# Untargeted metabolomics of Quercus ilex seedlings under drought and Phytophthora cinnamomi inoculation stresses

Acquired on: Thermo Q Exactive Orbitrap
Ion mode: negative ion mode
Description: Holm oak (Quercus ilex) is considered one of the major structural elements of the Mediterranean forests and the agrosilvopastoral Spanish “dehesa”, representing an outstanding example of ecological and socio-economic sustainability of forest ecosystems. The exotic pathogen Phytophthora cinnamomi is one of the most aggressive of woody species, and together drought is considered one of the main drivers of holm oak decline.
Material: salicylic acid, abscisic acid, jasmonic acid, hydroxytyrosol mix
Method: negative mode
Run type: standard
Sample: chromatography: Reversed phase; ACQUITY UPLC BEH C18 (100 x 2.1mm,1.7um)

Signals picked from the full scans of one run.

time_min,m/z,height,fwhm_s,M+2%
9.61,705.3277,5.0e5,3,-
9.61,320.8906,4.7e5,191,-
9.61,96.9725,1.1e5,15,-
9.61,368.8679,8.2e4,6,-
9.62,112.4172,4.0e5,5,-
9.62,113.5583,3.6e5,6,-
9.62,470.8713,1.1e5,12,-
9.63,118.9266,5.8e5,11,-
9.63,388.8777,1.9e5,116,-
9.63,96.9714,1.6e5,51,-
9.63,187.0975,9.8e4,11,-
9.63,145.9416,9.1e4,3,-
9.63,164.9443,8.7e4,10,-
9.65,295.1370,1.9e5,8,-
9.66,131.0711,1.2e5,6,-
9.66,118.0297,1.1e5,12,-
9.67,315.2537,4.4e5,3,-
9.67,113.5551,4.3e5,6,-
9.67,113.9845,1.1e5,27,-
9.67,646.8556,1.1e5,48,-
9.67,396.8777,1.0e5,16,-
9.67,594.8368,9.4e4,10,-
9.69,92.0069,1.1e5,23,-
9.69,268.9169,9.9e4,7,-
9.69,444.8925,9.0e4,19,-
9.69,582.8300,8.4e4,7,-
9.70,585.2849,3.1e5,2,-
9.70,211.9179,1.1e5,25,-
9.70,378.2752,1.0e5,11,-
9.70,507.8756,9.6e4,6,-
9.70,263.1288,9.0e4,13,-
9.70,255.5892,8.6e4,14,-
9.70,250.8321,8.3e4,6,-
9.71,112.4192,9.1e5,9,-
9.71,234.0640,1.6e5,29,-
9.71,448.8600,9.4e4,16,-
9.71,286.8639,8.6e4,18,-
9.73,205.0337,9.7e4,7,-
9.73,275.0384,9.5e4,5,-
9.74,113.5565,9.0e5,11,-
9.74,378.8669,1.0e5,15,-
9.75,96.9725,1.1e5,7,-
9.75,458.8373,9.2e4,5,-
9.75,512.8796,9.1e4,8,-
9.77,111.0201,8.6e4,9,-
9.77,719.8585,8.2e4,7,-
9.77,105.0192,8.2e4,6,-
9.78,365.2361,1.2e5,9,-
9.80,113.0112,1.6e5,22,-
9.80,253.0927,1.0e5,22,-
9.80,181.9471,9.9e4,31,-
9.80,540.8178,8.9e4,7,-
9.80,302.8988,8.7e4,11,-
9.81,511.2483,4.6e5,3,-
9.81,113.1532,2.1e5,8,-
9.81,236.9081,1.4e5,46,-
9.81,368.8679,8.4e4,4,-
9.81,327.9207,8.3e4,10,-
9.82,315.2538,4.8e5,6,-
9.82,112.9720,3.7e5,7,-
9.82,848.8120,1.2e5,7,-
9.82,113.0050,1.0e5,7,-
9.82,318.8902,9.1e4,6,-
9.82,448.8602,8.6e4,6,-
9.84,118.9265,5.0e5,9,-
9.84,112.9589,1.7e5,14,-
9.84,396.8770,9.7e4,6,-
9.84,666.8409,9.3e4,11,-
9.84,133.9234,8.5e4,24,-
9.85,338.8929,1.4e5,30,-
9.85,160.9355,1.0e5,11,-
9.86,271.2278,3.1e5,6,-
9.86,165.0407,1.7e5,3,-
9.86,656.8339,1.6e5,52,-
9.86,159.9820,1.0e5,5,-
9.86,668.8158,8.3e4,11,-
9.88,113.5706,1.8e5,40,-
9.88,112.4044,1.8e5,32,-
9.88,538.8676,1.2e5,19,-
9.88,394.8435,1.1e5,9,-
9.89,472.8689,9.9e4,10,-
9.90,113.5568,7.5e5,10,-
9.90,112.4182,7.4e5,16,-
9.90,207.9311,1.5e5,10,-
9.92,96.9728,1.2e5,14,-
9.92,154.9048,1.0e5,10,-
9.92,820.8062,9.1e4,5,-
9.92,112.8496,8.9e4,9,-
9.93,492.3540,6.5e5,3,-
9.93,112.4205,4.5e5,6,-
9.93,433.1275,3.9e5,9,-
9.93,376.9036,1.7e5,74,-
9.93,390.8741,1.3e5,108,-
9.93,569.1027,1.0e5,3,-
9.93,197.0272,9.2e4,5,-
9.93,187.0975,8.6e4,10,-
9.94,365.1400,1.1e6,10,-
9.94,450.3589,7.0e5,3,-
9.94,118.9265,4.9e5,45,-
9.94,134.8945,2.6e5,55,-
9.94,248.9467,2.3e5,6,-
9.94,501.1152,2.1e5,7,-
9.94,241.9136,1.2e5,20,-
9.94,193.0602,1.2e5,18,-
9.94,283.1033,1.0e5,29,-
9.96,113.5574,5.9e5,5,-
9.96,113.5718,1.4e5,13,-
9.96,536.8839,1.1e5,12,-
9.96,333.1351,1.1e5,17,-
9.96,193.9515,1.1e5,12,-
9.96,212.8815,9.7e4,40,-
9.97,198.8946,1.0e5,16,-
9.97,230.9345,8.2e4,8,-
9.98,248.9736,2.5e5,6,-
9.98,328.8892,1.8e5,15,-
9.98,278.9374,9.9e4,16,-
10.00,117.9191,2.4e5,221,-
10.00,582.8299,1.1e5,12,-
10.00,219.0145,1.1e5,4,-
10.00,371.1345,8.5e4,7,-
10.01,396.8774,1.2e5,7,-
10.01,227.9818,1.1e5,21,-
10.01,222.9502,9.4e4,11,-
10.01,848.8127,9.2e4,7,-
10.02,410.8598,2.6e5,131,-
10.02,309.1529,2.4e5,12,-
10.02,404.8426,1.9e5,69,-
10.02,436.8768,1.9e5,87,-
10.02,91.4603,1.8e5,24,-
10.02,113.9849,1.5e5,16,-
10.02,318.8901,1.1e5,8,-
10.02,174.8870,1.1e5,7,-
10.02,118.0297,1.0e5,14,-
10.02,182.9212,9.5e4,9,-
10.02,458.8375,8.4e4,6,-
10.04,112.4190,8.5e5,6,-
10.04,174.9499,1.4e5,12,-
10.04,145.9415,1.3e5,47,-
10.04,247.1104,8.9e4,15,-
10.04,262.0955,8.6e4,6,-
10.04,740.7862,8.5e4,9,-
10.05,396.8905,6.6e5,242,-
10.05,368.8891,2.7e5,100,-
10.05,113.1534,2.1e5,6,-
10.05,113.0118,1.6e5,28,-
10.05,134.8659,1.1e5,8,-
10.05,184.9521,1.1e5,160,-
10.05,516.8971,9.8e4,7,-
10.07,112.9967,2.4e5,20,-
10.07,546.8347,1.2e5,24,-
10.07,370.8862,9.9e4,7,-
10.07,259.9334,9.5e4,16,-
10.07,113.0062,9.1e4,15,-
10.08,112.9997,2.4e5,22,-
10.08,888.7945,8.9e4,8,-
10.08,507.8755,8.2e4,15,-
10.09,419.3013,1.1e6,3,-
10.09,297.2432,4.6e5,12,-
10.09,464.8536,1.4e5,94,-
10.09,444.8923,1.0e5,19,-
10.09,431.9294,9.7e4,15,-
10.09,180.9812,8.5e4,8,-
10.11,112.4196,6.6e5,4,-
10.11,313.2381,1.5e5,6,-
10.11,149.0452,1.1e5,12,-
10.11,130.9491,9.1e4,7,-
10.12,199.9316,1.3e5,22,-
10.12,572.8511,1.2e5,27,-
10.13,198.9315,9.8e5,230,-
10.13,112.9956,3.0e5,40,-
10.13,295.2274,2.6e5,6,-
10.15,112.9467,2.4e5,6,-
10.15,431.1922,1.4e5,17,-
10.15,329.2694,1.4e5,5,-
10.15,136.8628,9.9e4,9,-
10.15,309.8792,8.5e4,8,-
10.16,478.8474,2.0e5,87,-
10.16,230.9345,9.2e4,3,-
10.17,191.9461,2.1e5,133,-
10.17,343.0819,1.7e5,3,-
10.17,215.9936,1.4e5,21,-
10.17,176.9358,1.3e5,42,-
10.17,441.1262,1.2e5,17,-
10.17,534.8603,1.2e5,7,-
10.17,253.0927,1.0e5,7,-
10.19,334.9064,3.8e5,152,-
10.19,172.9411,1.2e5,27,-
10.19,390.8503,1.1e5,42,-
10.19,409.2625,1.0e5,9,-
10.19,371.1343,8.8e4,7,-
10.20,466.8735,1.4e5,115,-
10.20,431.1273,1.1e5,13,-
10.20,714.8431,9.3e4,10,-
10.22,401.1224,1.0e6,3,-
10.22,469.1099,5.7e5,3,-
10.22,96.9600,1.9e5,7,-
10.22,537.0972,1.7e5,3,-
10.22,193.0715,1.0e5,9,-
10.22,159.9819,1.0e5,9,-
10.22,211.9179,9.5e4,12,-
